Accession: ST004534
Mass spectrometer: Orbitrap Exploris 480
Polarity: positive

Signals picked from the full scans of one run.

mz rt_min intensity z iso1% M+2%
534.419 0.83 1.1e5 - - -
500.300 0.83 1.0e5 - - -
537.341 0.83 1.0e5 - - -
532.368 0.83 9.8e4 - - -
540.500 0.83 9.0e4 - - -
539.596 0.84 1.1e5 - - -
539.002 0.84 1.1e5 - - -
509.343 0.84 9.1e4 - - -
542.539 0.84 8.9e4 - - -
524.936 0.84 8.2e4 - - -
502.495 0.84 7.8e4 - - -
522.487 0.84 7.3e4 - - -
574.523 0.89 8.2e4 - - -
564.358 0.90 9.0e4 2 52 -
563.377 0.90 8.9e4 - - -
562.340 0.91 6.5e4 - - -
591.567 0.91 6.0e4 - - -
567.440 0.91 4.8e4 - - -
591.432 0.92 1.1e5 - - -
595.469 0.92 9.9e4 - - -
581.605 0.92 9.3e4 - - -
568.514 0.92 9.0e4 - - -
569.905 0.92 6.7e4 - - -
595.943 0.92 6.3e4 - - -
551.389 0.92 4.9e4 - - -
551.922 0.93 7.3e4 - - -
564.609 0.93 5.8e4 - - -
568.603 0.93 4.8e4 - - -
550.448 0.95 7.2e4 - - -
592.889 0.95 5.8e4 - - -
551.395 0.95 5.8e4 - - -
597.523 0.96 1.0e5 - - -
560.132 0.96 8.1e4 - - -
553.390 0.96 7.3e4 - - -
581.453 0.96 7.2e4 - - -
554.462 0.96 7.1e4 - - -
559.360 0.96 5.6e4 - - -
558.443 0.96 5.6e4 - - -
557.381 0.96 4.8e4 - - -
584.472 0.97 1.1e5 - - -
578.557 0.97 6.6e4 - - -
556.367 0.97 5.7e4 - - -
570.458 0.97 5.7e4 - - -
574.415 0.97 4.8e4 - - -
591.947 0.98 8.1e4 - - -
591.257 0.98 7.0e4 - - -
592.843 0.98 6.6e4 - - -
566.371 0.98 5.1e4 - - -
565.415 0.98 4.2e4 - - -
585.483 0.99 1.0e5 - - -
550.912 0.99 9.2e4 - - -
561.871 0.99 8.4e4 - - -
575.318 0.99 7.2e4 - - -
591.573 0.99 6.9e4 - - -
556.570 0.99 6.1e4 - - -
560.934 0.99 3.7e4 - - -
591.386 1.01 1.0e5 - - -
589.892 1.01 8.7e4 - - -
561.181 1.01 6.4e4 - - -
552.603 1.01 6.0e4 - - -
557.416 1.01 6.0e4 - - -
591.352 1.01 5.9e4 - - -
552.484 1.02 1.1e5 - - -
551.284 1.02 6.5e4 - - -
597.488 1.02 6.5e4 - - -
633.862 1.05 1.0e5 3 85 -
608.423 1.05 7.9e4 - - -
631.384 1.05 6.0e4 - - -
615.139 1.07 1.1e5 - - -
629.372 1.07 8.4e4 - - -
633.401 1.07 7.8e4 - - -
627.462 1.07 7.6e4 - - -
615.956 1.07 7.6e4 - - -
614.273 1.07 7.4e4 - - -
645.434 1.07 7.0e4 - - -
606.375 1.07 6.5e4 - - -
602.664 1.07 6.1e4 - - -
601.442 1.08 9.8e4 - - -
618.441 1.08 9.8e4 - - -
617.404 1.08 7.6e4 - - -
628.404 1.08 7.2e4 - - -
637.356 1.08 7.1e4 - - -
601.817 1.08 6.6e4 - - -
633.362 1.08 6.6e4 - - -
637.628 1.09 8.3e4 - - -
619.343 1.09 7.0e4 - - -
633.929 1.09 6.4e4 - - -
622.370 1.09 6.2e4 - - -
638.394 1.09 5.9e4 - - -
623.399 1.10 1.1e5 - - -
635.891 1.10 1.1e5 - - -
626.370 1.10 9.1e4 - - -
644.923 1.10 8.8e4 - - -
636.455 1.10 8.4e4 - - -
613.446 1.10 7.8e4 - - -
627.847 1.10 6.3e4 - - -
633.145 1.10 4.7e4 - - -
646.472 1.11 9.5e4 - - -
615.840 1.11 8.5e4 - - -
607.957 1.11 6.8e4 - - -
616.139 1.11 6.7e4 - - -
611.401 1.11 6.6e4 - - -
636.285 1.11 5.6e4 - - -
629.902 1.11 5.5e4 - - -
610.508 1.12 7.7e4 - - -
604.465 1.12 7.6e4 - - -
609.603 1.12 7.2e4 - - -
609.595 1.12 6.6e4 - - -
626.801 1.12 5.6e4 - - -
646.506 1.14 1.0e5 - - -
603.352 1.14 1.0e5 - - -
613.926 1.14 9.7e4 - - -
621.844 1.14 9.2e4 - - -
636.890 1.14 8.4e4 - - -
612.471 1.14 7.7e4 - - -
642.592 1.14 7.4e4 - - -
612.410 1.14 6.0e4 - - -
600.423 1.14 4.7e4 - - -
623.952 1.15 9.5e4 - - -
613.407 1.15 8.7e4 - - -
624.661 1.15 8.5e4 - - -
638.484 1.15 6.5e4 - - -
641.661 1.15 5.8e4 - - -
601.903 1.15 5.5e4 - - -
602.448 1.15 5.2e4 - - -
642.566 1.16 1.1e5 - - -
627.206 1.16 9.8e4 - - -
647.419 1.16 7.6e4 - - -
647.491 1.16 7.3e4 - - -
630.449 1.16 7.0e4 - - -
638.918 1.16 6.7e4 - - -
616.428 1.16 6.2e4 - - -
614.514 1.16 5.7e4 - - -
647.340 1.17 1.1e5 - - -
612.505 1.17 1.1e5 - - -
607.314 1.17 1.0e5 - - -
643.455 1.17 9.7e4 - - -
642.836 1.17 9.1e4 - - -
605.369 1.17 9.0e4 - - -
643.416 1.17 8.6e4 - - -
618.923 1.17 8.5e4 - - -
605.937 1.17 7.0e4 - - -
612.326 1.17 6.6e4 - - -
615.207 1.17 6.4e4 - - -
603.869 1.18 1.1e5 - - -
609.425 1.18 1.0e5 - - -
601.192 1.18 7.4e4 - - -
602.873 1.18 6.6e4 - - -
656.491 1.22 8.2e4 - - -
655.463 1.23 1.0e5 - - -
658.652 1.23 8.4e4 - - -
651.837 1.23 7.9e4 - - -
653.385 1.23 7.9e4 - - -
677.870 1.23 5.5e4 - - -
662.503 1.23 5.3e4 - - -
693.451 1.24 1.0e5 - - -
685.647 1.24 8.0e4 - - -
679.586 1.24 7.9e4 - - -
650.802 1.24 7.4e4 - - -
693.654 1.24 6.3e4 - - -
679.309 1.26 1.1e5 - - -
697.648 1.26 7.9e4 - - -
655.526 1.26 7.8e4 - - -
650.429 1.26 7.1e4 - - -
656.528 1.26 5.7e4 - - -
674.683 1.26 5.2e4 - - -
695.457 1.26 5.2e4 - - -
661.463 1.27 1.1e5 - - -
672.530 1.27 8.1e4 - - -
659.831 1.27 8.0e4 - - -
676.871 1.27 7.9e4 - - -
696.437 1.27 7.1e4 - - -
697.683 1.27 6.8e4 - - -
691.235 1.27 6.6e4 - - -
687.482 1.27 6.4e4 - - -
696.880 1.27 6.4e4 - - -
668.847 1.27 6.1e4 - - -
654.329 1.27 4.9e4 - - -
676.834 1.27 4.8e4 - - -
658.864 1.27 4.6e4 - - -
657.651 1.28 1.1e5 - - -
679.484 1.28 9.9e4 - - -
696.474 1.28 8.9e4 - - -
672.919 1.28 8.2e4 - - -
662.680 1.28 7.6e4 - - -
674.881 1.28 6.7e4 - - -
674.461 1.28 6.6e4 - - -
651.370 1.28 6.2e4 - - -
669.259 1.28 5.7e4 - - -
683.667 1.29 1.0e5 - - -
658.582 1.29 9.2e4 - - -
666.915 1.29 8.8e4 - - -
683.493 1.29 7.4e4 - - -
673.430 1.29 6.7e4 - - -
654.872 1.29 6.7e4 - - -
652.467 1.29 6.6e4 3 79 -
678.832 1.29 5.9e4 - - -
691.511 1.29 5.2e4 - - -
671.668 1.30 9.6e4 - - -
662.583 1.30 8.0e4 - - -
672.883 1.30 7.1e4 - - -
674.344 1.30 6.1e4 - - -
674.641 1.30 6.0e4 - - -
661.503 1.30 5.9e4 - - -
689.609 1.31 9.6e4 - - -
675.515 1.31 9.2e4 - - -
678.868 1.31 8.6e4 - - -
686.645 1.31 8.4e4 - - -
665.861 1.31 8.1e4 - - -
688.517 1.31 8.1e4 - - -
661.430 1.31 7.6e4 - - -
652.661 1.31 6.9e4 - - -
676.518 1.31 6.4e4 - - -
697.477 1.31 6.4e4 - - -
695.719 1.33 1.1e5 - - -
660.666 1.33 8.1e4 - - -
657.475 1.33 8.1e4 - - -
660.826 1.33 7.9e4 - - -
688.626 1.33 7.1e4 - - -
660.628 1.33 6.9e4 - - -
653.474 1.33 6.7e4 - - -
690.222 1.34 1.1e5 - - -
669.440 1.34 1.0e5 - - -
699.573 1.34 1.0e5 - - -
652.836 1.34 9.6e4 - - -
695.668 1.34 8.6e4 - - -
663.600 1.34 8.2e4 - - -
664.694 1.34 7.5e4 - - -
691.366 1.34 7.3e4 - - -
675.082 1.34 6.6e4 - - -
681.649 1.35 9.4e4 - - -
690.262 1.35 9.0e4 - - -
662.230 1.35 8.9e4 - - -
659.417 1.35 8.4e4 - - -
699.516 1.35 6.3e4 - - -
674.540 1.35 6.2e4 - - -
673.466 1.35 5.9e4 - - -
682.871 1.35 5.2e4 - - -
712.449 1.39 1.1e5 - - -
712.701 1.39 1.0e5 - - -
744.268 1.39 1.0e5 - - -
701.641 1.39 7.9e4 - - -
730.532 1.40 1.1e5 - - -
718.533 1.40 7.5e4 - - -
702.676 1.40 6.8e4 - - -
728.908 1.40 6.5e4 - - -
700.915 1.40 6.2e4 - - -
738.545 1.41 8.9e4 - - -
728.624 1.41 7.8e4 - - -
721.685 1.41 7.7e4 - - -
727.779 1.41 7.6e4 - - -
737.447 1.41 7.5e4 - - -
723.550 1.42 9.7e4 - - -
706.631 1.42 9.5e4 - - -
714.645 1.42 9.2e4 - - -
701.878 1.42 8.9e4 - - -
737.644 1.42 7.9e4 - - -
718.465 1.42 7.2e4 - - -
725.599 1.42 6.7e4 - - -
708.130 1.43 9.6e4 1 59 -
728.586 1.43 9.4e4 - - -
713.531 1.43 9.2e4 - - -
724.874 1.43 9.1e4 - - -
745.672 1.43 8.3e4 - - -
710.355 1.43 7.0e4 - - -
728.696 1.43 6.9e4 - - -
738.424 1.43 6.7e4 - - -
741.637 1.43 6.6e4 - - -
700.699 1.43 6.3e4 - - -
707.580 1.45 7.3e4 - - -
745.557 1.45 6.5e4 - - -
741.710 1.45 6.2e4 - - -
730.141 1.45 6.0e4 - - -
702.639 1.46 1.1e5 - - -
721.085 1.46 1.0e5 - - -
717.454 1.46 9.1e4 - - -
716.442 1.46 8.9e4 - - -
732.442 1.46 8.5e4 - - -
714.679 1.46 8.1e4 - - -
702.878 1.46 7.3e4 - - -
711.450 1.46 7.0e4 - - -
730.569 1.46 6.5e4 - - -
701.715 1.46 5.7e4 - - -
728.517 1.47 1.1e5 - - -
736.574 1.47 1.1e5 - - -
718.389 1.47 1.1e5 - - -
718.636 1.47 1.1e5 - - -
720.547 1.47 9.6e4 3 80 -
746.566 1.47 7.7e4 - - -
741.240 1.47 7.6e4 - - -
729.417 1.47 7.1e4 - - -
704.478 1.47 7.1e4 - - -
713.496 1.47 6.3e4 - - -
715.656 1.48 1.1e5 - - -
719.691 1.48 1.1e5 - - -
746.422 1.48 1.1e5 - - -
726.279 1.48 1.0e5 - - -
718.673 1.48 9.9e4 - - -
746.399 1.48 9.6e4 - - -
719.465 1.48 9.6e4 - - -
724.524 1.48 7.0e4 - - -
741.485 1.48 6.9e4 - - -
716.477 1.48 6.8e4 - - -
724.337 1.48 5.8e4 - - -
706.863 1.48 5.0e4 - - -
743.653 1.49 1.0e5 - - -
727.694 1.49 7.6e4 - - -
718.816 1.49 6.7e4 - - -
703.474 1.50 1.1e5 - - -
700.660 1.50 9.5e4 - - -
728.296 1.50 9.5e4 - - -
739.695 1.50 9.0e4 - - -
727.731 1.50 9.0e4 - - -
707.863 1.50 6.3e4 - - -
720.646 1.50 4.2e4 - - -
705.864 1.52 1.1e5 - - -
737.589 1.52 1.1e5 - - -
746.170 1.52 1.1e5 3 142 -
729.087 1.52 1.1e5 - - -
704.321 1.52 9.0e4 - - -
717.525 1.52 8.7e4 - - -
839.862 1.75 1.1e5 - - -
929.183 2.05 7.3e4 - - -
912.677 2.06 7.6e4 - - -
916.566 2.08 9.0e4 - - -
931.373 2.08 8.8e4 - - -
933.537 2.08 8.2e4 - - -
900.359 2.08 7.1e4 - - -
937.643 2.08 6.5e4 - - -
934.292 2.08 6.2e4 - - -
924.556 2.09 8.7e4 - - -
941.539 2.09 8.2e4 1 92 -
919.912 2.09 7.9e4 - - -
944.016 2.09 7.3e4 - - -
920.373 2.10 9.5e4 - - -
933.924 2.10 7.0e4 - - -
931.320 2.11 1.0e5 - - -
924.169 2.11 9.1e4 - - -
903.242 2.11 8.6e4 - - -
940.666 2.11 8.5e4 - - -
908.648 2.11 8.4e4 - - -
948.593 2.11 7.8e4 - - -
931.523 2.11 7.5e4 - - -
900.428 2.11 6.3e4 - - -
944.705 2.12 9.6e4 - - -
914.586 2.12 8.6e4 - - -
933.453 2.12 7.0e4 - - -
908.425 2.13 1.1e5 - - -
917.374 2.13 5.2e4 - - -
928.397 2.15 1.1e5 - - -
947.592 2.15 9.3e4 - - -
919.004 2.15 8.5e4 - - -
946.570 2.15 8.3e4 - - -
908.362 2.15 7.5e4 - - -
921.926 2.16 8.5e4 - - -
918.334 2.16 8.0e4 - - -
907.206 2.16 7.8e4 - - -
908.196 2.17 9.6e4 - - -
921.309 2.17 8.0e4 - - -
910.658 2.17 8.0e4 - - -
917.466 2.17 6.4e4 - - -
915.519 2.17 5.2e4 - - -
959.952 2.22 4.9e4 - - -
973.261 2.22 3.5e4 - - -
953.726 2.23 5.2e4 - - -
964.281 2.24 9.8e4 - - -
993.743 2.24 8.4e4 - - -
996.319 2.24 5.9e4 - - -
977.786 2.24 5.8e4 - - -
973.505 2.24 5.4e4 - - -
972.655 2.25 5.3e4 - - -
965.257 2.25 4.8e4 - - -
993.630 2.25 2.7e4 - - -
987.715 2.27 7.0e4 - - -
990.189 2.27 4.8e4 - - -
999.510 2.27 3.5e4 - - -
985.292 2.27 3.2e4 - - -
978.399 2.28 7.6e4 1 48 -
968.934 2.28 6.4e4 - - -
987.451 2.28 4.7e4 - - -
950.754 2.28 4.3e4 - - -
996.259 2.28 4.0e4 - - -
980.758 2.28 3.7e4 - - -
964.039 2.29 6.2e4 - - -
986.987 2.29 6.2e4 - - -
961.368 2.29 6.1e4 - - -
967.561 2.29 4.2e4 - - -
961.601 2.29 4.1e4 - - -
993.563 2.29 4.0e4 - - -
963.661 2.29 3.8e4 - - -
953.242 2.29 3.7e4 - - -
974.491 2.29 3.3e4 - - -
985.346 2.30 8.7e4 - - -
957.376 2.30 6.6e4 - - -
967.477 2.30 6.2e4 - - -
957.625 2.30 5.8e4 1 63 -
978.684 2.30 4.3e4 - - -
967.631 2.30 4.1e4 - - -
987.660 2.30 4.0e4 - - -
959.383 2.31 1.0e5 - - -
